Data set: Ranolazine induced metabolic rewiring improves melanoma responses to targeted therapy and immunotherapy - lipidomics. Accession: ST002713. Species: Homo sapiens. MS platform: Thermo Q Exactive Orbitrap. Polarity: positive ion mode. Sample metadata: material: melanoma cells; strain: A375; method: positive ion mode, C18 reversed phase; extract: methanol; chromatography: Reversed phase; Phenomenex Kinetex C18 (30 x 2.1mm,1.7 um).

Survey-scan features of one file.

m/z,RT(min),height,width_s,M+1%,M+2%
455.2613,2.23,6.2e4,27,-,-
369.2280,2.23,5.4e4,27,-,-
260.1495,2.23,5.2e4,35,-,-
197.1539,2.23,5.2e4,100,-,-
332.2073,2.23,5.0e4,24,-,-
155.0704,2.23,4.7e4,27,-,-
287.1484,2.23,4.2e4,18,-,-
447.3815,2.23,4.1e4,9,-,-
377.2288,2.25,1.2e5,29,-,-
489.2813,2.25,1.1e5,54,-,-
336.3265,2.25,9.2e4,9,-,-
507.2921,2.25,9.1e4,47,-,-
453.2814,2.25,8.4e4,41,-,-
533.3085,2.25,8.1e4,51,-,-
343.1736,2.25,6.4e4,34,-,-
199.1332,2.25,5.5e4,93,-,-
579.3500,2.25,4.3e4,11,-,-
466.2759,2.27,1.5e5,14,-,-
581.5258,2.27,1.5e5,10,-,-
729.4688,2.27,1.3e5,6,-,-
389.2284,2.27,1.2e5,48,-,-
497.3073,2.27,1.1e5,48,-,-
477.2813,2.27,1.1e5,56,-,-
535.3238,2.27,1.1e5,51,-,-
431.2755,2.27,9.0e4,49,-,-
553.3336,2.27,7.7e4,52,-,-
237.1852,2.27,7.2e4,105,-,-
402.2488,2.27,6.9e4,54,-,-
455.2255,2.27,6.8e4,28,-,-
297.1697,2.27,6.7e4,42,-,-
375.2128,2.27,6.3e4,23,-,-
135.0806,2.27,5.8e4,39,-,-
609.3606,2.27,5.4e4,13,-,-
360.2377,2.27,4.9e4,17,-,-
448.2556,2.27,4.6e4,8,-,-
353.2325,2.27,4.3e4,10,-,-
190.0500,2.29,2.9e5,5,-,-
450.3576,2.29,1.9e5,5,-,-
251.1280,2.29,1.8e5,10,-,-
383.3307,2.29,1.6e5,27,-,-
884.5425,2.29,1.6e5,5,-,-
473.3250,2.29,1.6e5,8,-,-
139.0391,2.29,1.6e5,6,-,-
475.3020,2.29,1.3e5,54,-,-
530.3832,2.29,1.2e5,10,-,-
509.3079,2.29,9.8e4,51,-,-
503.2973,2.29,9.7e4,49,-,-
418.2438,2.29,8.5e4,46,-,-
213.1123,2.29,7.8e4,71,-,-
385.1839,2.29,7.7e4,39,-,-
511.3232,2.29,7.5e4,39,-,-
181.0861,2.29,7.5e4,42,-,-
348.2016,2.29,6.7e4,51,-,-
521.3444,2.29,6.4e4,48,-,-
407.2386,2.29,6.3e4,6,-,-
320.2074,2.29,6.3e4,48,-,-
374.2174,2.29,6.3e4,46,-,-
611.5365,2.29,6.2e4,6,-,-
607.3810,2.29,6.1e4,29,-,-
271.1541,2.29,6.1e4,57,-,-
459.3064,2.29,6.0e4,51,-,-
159.1170,2.29,6.0e4,51,-,-
299.1485,2.29,5.8e4,28,-,-
447.2704,2.32,1.4e5,51,-,-
547.3236,2.32,1.0e5,49,-,-
419.2401,2.32,9.7e4,51,-,-
313.1641,2.32,6.5e4,35,-,-
257.1386,2.32,5.1e4,27,-,-
152.1071,2.32,5.1e4,11,-,-
625.5522,2.32,5.1e4,5,-,-
213.1598,2.32,4.8e4,23,-,-
151.0755,2.32,4.4e4,23,-,-
722.5337,2.34,2.6e5,10,-,-
429.3693,2.34,2.3e5,5,-,-
1175.7030,2.34,2.1e5,4,-,-
458.4207,2.34,1.7e5,10,-,-
129.0547,2.34,1.1e5,5,-,-
241.1799,2.34,9.4e4,5,-,-
185.1175,2.34,7.8e4,100,-,-
392.2281,2.34,6.8e4,47,-,-
465.4310,2.34,6.6e4,15,-,-
577.3699,2.34,6.4e4,48,-,-
239.1644,2.34,6.1e4,60,-,-
529.3140,2.34,5.8e4,42,-,-
775.5697,2.34,5.7e4,11,-,-
346.2230,2.34,5.4e4,17,-,-
650.4768,2.36,2.3e5,4,-,-
762.5659,2.36,1.1e5,5,-,-
399.3474,2.36,1.1e5,20,-,-
517.3138,2.36,1.0e5,53,-,-
505.3125,2.36,1.0e5,52,-,-
147.1574,2.36,8.0e4,57,-,-
132.1428,2.36,7.0e4,36,-,-
339.1796,2.36,6.7e4,39,-,-
239.1491,2.36,6.6e4,135,-,-
545.3087,2.36,6.5e4,35,-,-
228.1598,2.36,6.1e4,133,-,-
178.1229,2.36,5.9e4,86,-,-
517.3490,2.36,5.6e4,48,-,-
432.2962,2.36,5.3e4,15,-,-
